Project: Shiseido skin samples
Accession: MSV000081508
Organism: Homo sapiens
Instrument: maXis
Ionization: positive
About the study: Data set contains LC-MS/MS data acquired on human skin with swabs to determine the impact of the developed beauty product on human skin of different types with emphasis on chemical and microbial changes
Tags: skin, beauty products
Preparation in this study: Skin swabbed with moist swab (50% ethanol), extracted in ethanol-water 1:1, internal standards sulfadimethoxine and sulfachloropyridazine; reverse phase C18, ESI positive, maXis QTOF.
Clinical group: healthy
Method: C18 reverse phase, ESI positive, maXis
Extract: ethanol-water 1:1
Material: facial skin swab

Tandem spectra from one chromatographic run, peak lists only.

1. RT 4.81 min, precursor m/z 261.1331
215.0549   7
239.0576   11
243.0558   7
243.2335   9
245.0797   7
259.1358   8
259.2842   7
261.1307   100

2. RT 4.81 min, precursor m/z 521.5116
107.0840   22
168.0199   19
201.1088   20
330.9886   19
366.8594   21
451.1228   20
451.4945   33
458.4734   20
497.1767   19
501.3452   19
507.4982   100
508.0049   22
508.4976   19
519.0034   32

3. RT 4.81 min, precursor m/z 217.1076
80.9458   10
141.0067   3
193.1025   12
209.9582   16
212.9984   4
217.1042   100

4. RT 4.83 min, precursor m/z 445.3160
217.8895   5
253.9047   7
290.9000   5
311.1859   5
355.8679   5
358.9382   6
364.8801   6
369.8589   6
410.8523   6
426.8415   6
435.8706   7
443.3537   7
443.3878   6
445.3128   100

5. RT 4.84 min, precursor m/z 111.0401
79.0136   21
87.2692   9
88.2320   10
89.5091   24
90.5254   80
98.5109   80
99.0216   20
99.5315   100
100.5323   19
107.5182   26
108.9517   21

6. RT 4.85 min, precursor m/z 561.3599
87.0437   15
103.0752   100
117.0903   44
129.0942   18
131.1074   18
133.0847   21
147.1050   34
161.1180   30
175.0975   19
235.1520   19
279.1760   13
297.1987   16
399.2669   17
559.2988   31

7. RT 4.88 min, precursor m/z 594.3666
103.0761   13
117.0887   10
147.1033   9
161.1207   7
173.1171   4
177.1117   5
179.1271   4
261.1663   5
399.8142   4
488.1515   4
591.3526   12
591.8792   22
592.3853   11
594.3611   100

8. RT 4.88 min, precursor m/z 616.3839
103.0737   61
117.0926   88
133.0863   91
147.1048   67
177.1186   53
180.1041   38
189.1539   43
191.1276   66
221.1406   49
235.8053   40
345.1919   38
613.3658   88
613.8817   100
614.3830   90

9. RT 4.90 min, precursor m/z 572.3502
103.0770   49
117.0925   38
133.0882   52
147.1011   14
162.1142   14
177.1078   26
232.1424   13
332.1821   13
569.3311   18
569.8551   25
569.9323   12
570.3265   17
570.3716   13
572.3442   100

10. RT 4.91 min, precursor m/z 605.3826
117.1175   49
133.0888   100
147.1020   44
196.1127   56
197.1277   39
209.1423   48
213.9849   40
239.1375   48
311.1922   42
319.1721   42
476.3108   40
517.5374   44
603.3887   45
603.8207   52

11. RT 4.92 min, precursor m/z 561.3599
86.0659   41
103.0739   100
117.0912   51
133.0846   67
140.0933   51
141.0940   40
147.1037   47
240.2361   39
354.0862   45
463.2512   51
465.2360   54
469.8312   42
500.8198   41
559.2341   58

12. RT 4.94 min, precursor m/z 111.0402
92.9421   51
97.0284   100
99.0135   49
100.0304   59

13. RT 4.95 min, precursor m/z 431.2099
105.0739   13
127.1125   13
133.0661   100
173.0843   19
297.1327   33
298.1365   25
313.1895   12
354.3289   13
359.8364   14
384.8462   13
398.1357   12
399.1300   13
404.1412   15
409.3159   13

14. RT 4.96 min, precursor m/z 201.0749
152.9508   5
182.9812   17
186.0133   14
194.9912   12
201.0712   100

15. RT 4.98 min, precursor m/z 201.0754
130.9993   26
182.9534   23
182.9847   23
188.1229   10
190.0444   22
201.0778   100

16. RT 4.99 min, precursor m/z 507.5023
89.0590   19
116.0705   16
123.1122   16
249.1317   16
252.8651   16
255.1470   19
312.1471   20
343.2761   14
369.2858   15
439.3696   16
486.8156   22
498.4787   15
500.8135   16
507.4991   100

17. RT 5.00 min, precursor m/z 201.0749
159.9669   11
160.9627   6
177.9845   9
182.1008   12
201.0728   100

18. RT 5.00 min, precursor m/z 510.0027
103.0781   21
117.0897   17
133.0834   36
177.1105   19
206.9983   19
247.9227   17
316.9312   20
417.0494   17
451.4888   17
460.4973   18
488.9498   19
498.4941   51
505.0202   19
507.5026   100

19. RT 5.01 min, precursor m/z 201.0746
140.9964   10
143.9584   2
156.1725   8
182.9678   17
183.9861   13
201.0765   100

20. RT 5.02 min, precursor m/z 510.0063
100.0436   20
103.0754   81
104.0768   21
133.0885   48
169.1148   22
177.1116   55
192.1308   20
331.1749   20
371.2198   22
463.9413   22
498.4919   24
500.4919   25
507.4981   100
508.0035   47

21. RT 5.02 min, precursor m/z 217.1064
153.1233   16
195.9064   12
198.9576   14
203.1203   2
215.0295   10
217.1077   100

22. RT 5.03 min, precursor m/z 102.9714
84.9579   29
85.1218   5
92.5246   61
97.0279   100

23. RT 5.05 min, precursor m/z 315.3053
149.0610   7
254.2490   100
255.2482   11
298.2784   15
299.2770   6
315.3016   78

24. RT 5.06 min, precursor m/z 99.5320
79.0208   50
82.0642   36
88.0239   100
88.9002   7
91.0260   64

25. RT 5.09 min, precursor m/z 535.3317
103.0761   7
117.0913   19
147.1007   11
172.1116   6
177.1133   5
191.1301   11
246.9661   5
249.1710   6
260.1627   10
411.8582   6
532.3132   21
532.8434   9
533.3685   8
535.3275   100

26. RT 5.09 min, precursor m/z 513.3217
103.0779   43
133.0870   15
147.1011   29
171.1418   19
177.1120   16
257.1375   14
395.9911   11
411.2434   11
498.4897   13
510.3078   19
510.5416   11
510.8037   16
511.3178   25
513.3157   100

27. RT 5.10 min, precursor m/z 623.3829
87.0817   7
89.0605   6
115.0755   7
131.1079   13
133.0883   7
161.1144   9
177.1085   7
259.0264   7
284.1806   6
373.9629   8
542.3003   6
620.9002   24
621.4070   15
623.3768   100

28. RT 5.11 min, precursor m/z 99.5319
88.0176   44
97.0327   100

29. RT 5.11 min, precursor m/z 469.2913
87.0812   11
103.0748   17
125.0954   10
147.1031   10
216.1344   23
245.1887   11
266.9538   11
285.1681   13
299.1856   11
306.1244   11
412.9523   12
421.9276   11
466.2796   15
469.2907   100

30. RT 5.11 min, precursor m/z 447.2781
133.0842   51
162.1195   21
227.8971   30
249.1715   22
305.0693   18
315.0112   19
315.1731   19
335.8232   27
427.2432   28
428.8556   31
444.2801   21
444.7966   27
445.3098   32
447.2800   100

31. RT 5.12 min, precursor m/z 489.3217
103.0775   86
117.0922   86
161.1207   90
175.1003   58
191.1238   69
205.1447   100
277.2200   60
299.1665   57
315.1736   53
394.6931   75
403.9823   54
451.2191   53
457.1224   58
487.2798   97

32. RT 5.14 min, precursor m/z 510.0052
103.0762   63
117.0905   46
176.1593   26
199.0990   32
215.1652   27
275.1241   32
276.1656   29
364.8555   31
367.1898   30
464.0041   28
498.5076   51
500.3443   36
507.4985   100
507.9958   75

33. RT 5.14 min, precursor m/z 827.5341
139.0481   4
356.1614   4
558.4387   5
565.1926   4
578.7594   4
609.0884   4
660.3799   4
699.3052   5
810.0671   4
820.7584   4
823.5861   5
824.6208   4
825.9647   10
827.5356   100

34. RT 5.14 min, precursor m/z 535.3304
117.0915   50
131.1094   24
174.0760   22
238.1739   23
260.1360   25
353.7308   27
445.6589   21
445.9732   28
467.8429   28
473.4427   24
496.2967   23
501.2384   22
511.0094   23
535.3227   100

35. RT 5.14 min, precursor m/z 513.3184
118.0857   17
191.1259   23
231.1426   15
238.9543   14
321.1805   13
329.8848   20
331.2370   15
446.8577   16
462.5132   15
488.3635   15
507.4977   20
510.3177   14
511.3459   14
513.3165   100

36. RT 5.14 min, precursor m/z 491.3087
103.0797   14
131.1066   13
177.0892   15
177.1254   16
207.1468   15
306.9018   13
379.8305   12
386.1263   13
401.0374   19
405.8620   18
420.1701   16
425.8525   15
441.3875   14
491.3015   100

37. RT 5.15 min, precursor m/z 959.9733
235.0958   14
259.0026   17
507.0460   14
507.4966   16
585.9050   15
706.6945   22
778.4414   15
837.6275   19
855.8433   17
921.0033   19
940.9736   18
947.8928   14
958.0229   25
959.9648   100

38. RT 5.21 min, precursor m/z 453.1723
89.0591   30
103.0748   14
117.0884   27
133.0853   14
144.0424   16
147.1021   28
177.1129   26
207.0549   14
233.0700   18
243.0519   14
328.6862   15
427.2860   22
430.9122   14
453.1690   100

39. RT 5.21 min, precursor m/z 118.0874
101.1654   4
118.0864   100

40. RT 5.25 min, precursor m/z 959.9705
291.2386   10
391.0897   10
395.2798   12
499.0059   14
626.6605   17
637.6934   14
659.9045   10
671.4019   11
753.4573   11
862.8066   10
877.4078   9
920.1060   18
938.6319   15
959.9599   100

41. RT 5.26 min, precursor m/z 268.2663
99.0689   34
194.9108   26
203.1998   18
227.0460   24
230.9265   19
233.9112   16
244.9915   22
252.9603   17
259.9361   20
268.2667   100

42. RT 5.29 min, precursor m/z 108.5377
87.0058   86
89.9626   87
94.9926   100
100.0468   15

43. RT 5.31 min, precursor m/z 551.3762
103.0758   100
104.0779   25
117.0903   45
131.1035   57
133.0870   42
147.1015   64
177.1132   36
191.1320   36
194.1240   25
195.1311   32
205.1450   44
383.8461   28
433.1767   32
526.9868   46

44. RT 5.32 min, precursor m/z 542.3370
103.0758   7
117.0954   8
145.0842   6
191.1312   6
197.1333   6
209.1250   6
223.1533   8
230.2711   6
325.3248   6
507.5055   9
539.3209   8
540.3317   6
540.3660   6
542.3345   100

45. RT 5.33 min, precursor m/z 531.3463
89.0624   43
101.0595   38
103.0756   79
117.0916   89
119.0842   40
133.0878   72
147.0988   100
238.1463   36
271.1472   37
272.9218   42
309.1738   46
363.1993   38
505.3073   42
529.2961   40

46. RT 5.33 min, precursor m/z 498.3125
103.0734   8
147.1019   5
161.1163   11
165.0989   8
260.1642   5
286.1798   6
304.1800   6
371.8346   6
394.8404   5
401.8634   6
461.2627   6
495.3017   8
496.3290   6
498.3098   100

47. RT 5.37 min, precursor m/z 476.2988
89.0611   15
103.0745   20
117.0928   18
131.1076   21
165.0935   20
209.1355   16
248.9376   15
369.8425   13
378.8816   13
388.8861   13
404.8523   13
427.9913   13
473.7902   15
476.2966   100

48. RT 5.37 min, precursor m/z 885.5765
302.9789   5
357.1222   4
377.1775   5
465.8250   6
636.3729   5
694.6908   6
700.0166   6
743.6966   5
787.2794   5
881.6563   4
881.7170   4
882.5918   4
883.4308   4
885.5775   100

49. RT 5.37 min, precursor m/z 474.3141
103.0868   41
104.0784   78
117.0910   100
135.1161   43
265.0722   37
273.1376   40
329.1924   44
349.1574   37
352.8699   49
371.8644   40
394.2610   37
417.8336   43
446.8504   50
471.3182   64

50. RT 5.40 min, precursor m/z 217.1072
105.0319   100
139.1497   5
160.9883   12
179.0009   25
182.9850   9
195.0470   11
197.0137   45
197.0380   11
204.0487   17
215.0237   23

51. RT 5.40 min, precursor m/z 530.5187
89.0597   69
103.0785   43
131.1091   44
133.0867   100
160.0941   24
313.8071   31
386.4698   26
395.4819   25
494.3236   23
505.9708   23
507.5057   50
507.9986   27
519.0114   33
520.5047   28

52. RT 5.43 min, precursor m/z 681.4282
101.0563   31
103.0748   97
117.0907   21
133.0856   36
147.1012   65
161.1183   42
177.1154   23
353.8487   23
403.2409   21
422.7682   22
482.0496   28
505.3145   23
678.9454   93
679.4446   100

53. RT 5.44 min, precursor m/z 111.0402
77.9998   49
79.0641   6
87.0057   63
99.0194   28
100.0322   100
105.0146   33
109.0391   38

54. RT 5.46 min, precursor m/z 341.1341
136.9218   30
172.9422   34
190.9550   14
202.1127   10
208.9642   14
241.0785   15
250.1533   9
279.8852   11
325.1355   14
326.1128   15
326.1520   10
328.9026   10
339.2767   9
341.1297   100

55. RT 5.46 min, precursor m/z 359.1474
136.9236   9
154.9319   8
172.9537   7
190.9549   31
208.9642   15
260.9957   7
274.9193   8
305.1061   14
325.1169   10
333.6734   8
341.1332   64
341.2440   7
343.1523   7
359.1421   100

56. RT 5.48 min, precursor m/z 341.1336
106.0454   9
190.9519   14
195.1572   9
208.9693   10
210.8828   7
225.1365   8
241.1501   7
276.1162   6
287.0766   8
325.2275   8
339.0675   7
339.2494   28
339.2857   10
341.1310   100

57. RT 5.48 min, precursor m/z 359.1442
129.1297   9
190.9576   13
217.8900   11
228.0593   9
255.8277   9
259.1365   12
260.1588   9
263.9177   9
323.1381   10
341.1274   59
341.1679   9
343.1660   11
343.2316   9
359.1420   100

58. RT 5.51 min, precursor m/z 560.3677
83.0861   45
101.0604   70
103.0742   76
117.0910   100
133.0863   76
147.1172   83
158.0963   61
191.1271   56
199.0937   48
221.1401   39
257.1337   42
417.2449   63
425.1893   40
557.3212   46

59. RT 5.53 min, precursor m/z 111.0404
74.9298   33
88.0232   100
99.0096   31
102.0007   17

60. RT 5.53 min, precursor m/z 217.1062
166.1100   19
169.9452   7
169.9731   7
186.0256   2
203.9447   18
215.0792   9
217.1035   100

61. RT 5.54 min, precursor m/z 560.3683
89.0606   44
103.0755   67
117.0912   100
147.1029   73
161.1147   45
177.1133   68
177.1431   49
191.1314   52
205.1413   81
238.1390   44
266.9186   43
303.1768   43
505.3184   47
558.2983   48

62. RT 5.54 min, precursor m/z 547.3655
89.0603   25
101.0629   32
103.0766   100
117.0910   56
147.1022   38
191.1429   41
221.1368   18
267.1816   23
300.8714   19
329.1909   18
387.2318   20
486.5036   20
525.3194   28
544.6743   18

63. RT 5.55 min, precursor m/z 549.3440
103.0763   22
103.0900   9
104.0767   14
117.0945   15
131.1050   9
133.0881   11
147.1013   11
191.1272   8
241.1306   8
271.1709   8
542.0672   9
546.3259   13
546.8743   8
549.3475   100

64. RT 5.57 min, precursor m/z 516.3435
103.0763   58
115.0728   27
117.0922   100
147.1014   49
191.1246   35
196.1336   28
203.0553   25
205.1454   26
223.1489   30
329.8991   30
337.1006   27
446.7965   31
497.5706   25
507.5034   28

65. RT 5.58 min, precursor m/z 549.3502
88.0850   12
102.0689   11
191.1247   11
209.1409   13
223.1544   10
251.1863   15
308.9284   11
382.4133   10
519.0157   10
525.3145   16
526.9857   10
540.4301   16
547.2953   11
549.3453   100

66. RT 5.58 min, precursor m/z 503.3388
89.0618   25
103.0759   100
117.0928   58
136.1189   28
161.1176   33
191.1266   55
194.1217   28
205.1405   44
268.2717   27
302.8715   34
388.2364   28
389.8387   30
456.9956   27
466.2422   27

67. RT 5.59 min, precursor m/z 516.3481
89.0568   36
103.0758   80
117.0941   100
133.0859   92
205.1503   43
262.9186   36
429.3819   45
460.7705   37
489.4885   56
502.1479   46
507.4970   79
507.9983   60
513.6160   37
514.7874   41

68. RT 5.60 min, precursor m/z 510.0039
89.0574   28
117.0897   18
147.1029   19
176.0978   18
217.1014   21
238.1526   19
342.9157   18
413.9381   21
451.4863   27
461.1275   18
498.4930   29
503.0973   19
507.3179   18
507.5006   100

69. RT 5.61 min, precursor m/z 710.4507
103.0751   14
104.0869   7
133.0813   8
147.1000   14
177.1104   7
292.9066   10
316.8199   8
565.7640   10
586.2893   7
624.3669   8
692.7041   9
707.9656   27
708.4625   17
710.4429   100

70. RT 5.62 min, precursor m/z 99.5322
79.0194   42
80.9931   4
88.0223   100
88.0649   4
97.0280   28

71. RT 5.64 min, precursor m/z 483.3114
103.0755   52
133.0873   44
200.1699   54
261.0960   65
283.1614   60
430.7687   44
442.3668   50
448.2629   67
450.2839   43
468.1396   46
468.7041   56
473.5253   55
480.8195   45
481.2791   100

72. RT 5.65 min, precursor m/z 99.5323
79.0169   21
88.0250   100
97.0275   49

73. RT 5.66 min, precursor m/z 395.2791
227.9417   31
238.0022   31
275.1823   31
283.3526   34
289.8821   32
315.1806   23
345.1992   22
356.8529   37
374.9088   35
376.9836   28
386.3620   37
389.0225   38
393.2368   31
395.2816   100

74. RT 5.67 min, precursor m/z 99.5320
79.0179   77
88.0232   100
90.8636   13
97.0298   56

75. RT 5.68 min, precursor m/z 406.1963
182.0918   17
211.9909   16
214.9243   26
221.0809   16
233.0784   13
269.1800   15
298.9005   16
320.8927   15
365.2372   13
366.8748   21
388.1858   90
388.8852   19
389.1743   17
406.1914   100

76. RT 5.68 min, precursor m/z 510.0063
104.1055   22
265.1524   24
283.1758   32
327.2097   23
399.4016   33
413.9320   27
439.2232   24
462.7772   23
473.2204   22
476.4976   27
489.1613   24
503.2449   28
507.5008   100
507.9955   40

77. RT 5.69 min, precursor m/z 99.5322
81.5196   24
88.0275   31
90.5258   69
91.5230   21
97.0291   73
99.5330   100

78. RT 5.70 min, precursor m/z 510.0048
95.0074   29
133.0851   20
134.0927   17
185.1088   24
275.1991   24
337.6532   17
376.3923   18
406.1915   19
488.2549   19
497.2816   24
498.4918   27
499.0934   17
507.5047   100
508.0120   42

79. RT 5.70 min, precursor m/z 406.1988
169.0909   25
239.1244   21
255.1319   35
261.0978   20
297.1775   24
316.8512   20
328.8555   30
341.3635   22
351.1230   26
352.1307   32
352.8743   25
354.2546   22
370.9159   21
406.2029   100

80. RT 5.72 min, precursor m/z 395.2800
161.1013   19
205.9173   14
253.2843   12
260.9088   15
310.9194   5
321.3825   26
335.0212   10
383.0563   9
392.8159   10
393.2201   24
395.2753   100

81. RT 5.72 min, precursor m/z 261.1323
185.9072   8
194.9083   10
215.8832   6
220.1461   9
242.0815   11
242.2042   6
243.1336   10
251.1427   10
261.1324   100

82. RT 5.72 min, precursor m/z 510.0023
165.1029   47
171.0995   29
260.9137   33
279.2477   35
281.1720   38
287.1662   32
350.2499   31
406.1929   29
451.4990   34
489.5017   32
498.4970   56
499.4886   32
507.5002   100
508.0145   44

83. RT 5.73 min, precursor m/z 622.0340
129.0889   54
133.0838   100
147.0999   70
161.1143   56
215.0008   52
285.1071   61
309.1793   61
311.1931   61
331.9537   58
528.9708   55
540.0050   55
576.2753   66
619.8830   54
620.4108   64

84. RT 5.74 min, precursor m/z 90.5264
79.0200   18
82.5344   19
86.4816   11
88.0236   100

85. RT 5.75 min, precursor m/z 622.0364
87.0427   97
117.0888   90
122.0667   93
199.0903   81
214.0231   77
275.9463   93
351.9657   75
373.1815   100
397.7925   88
414.3243   78
436.2779   90
543.7085   90
548.2554   87
620.3940   73

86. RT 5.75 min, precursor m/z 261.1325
212.9830   10
221.1357   11
245.1594   17
261.1337   100

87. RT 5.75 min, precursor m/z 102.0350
79.0158   19
88.0239   100
90.5274   10

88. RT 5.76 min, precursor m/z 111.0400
74.9770   19
79.0188   26
88.0226   100
97.0301   87
99.0105   22
100.1344   13

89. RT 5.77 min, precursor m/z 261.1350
164.1039   17
200.1042   17
221.1531   14
228.1042   12
250.9720   14
261.1310   100

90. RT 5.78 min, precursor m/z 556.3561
103.0983   13
117.0924   30
177.1124   11
292.8965   11
325.2204   15
377.9656   11
469.8206   10
475.2841   10
485.2810   11
509.3033   11
539.4673   9
553.3431   14
553.4538   11
556.3545   100

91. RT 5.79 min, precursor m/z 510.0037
133.0839   37
181.1568   33
205.1495   31
249.1691   34
250.1731   29
342.8033   32
361.2164   29
362.9430   30
431.8066   30
496.5800   33
507.4963   100
507.8063   32
508.0015   59
508.5033   47
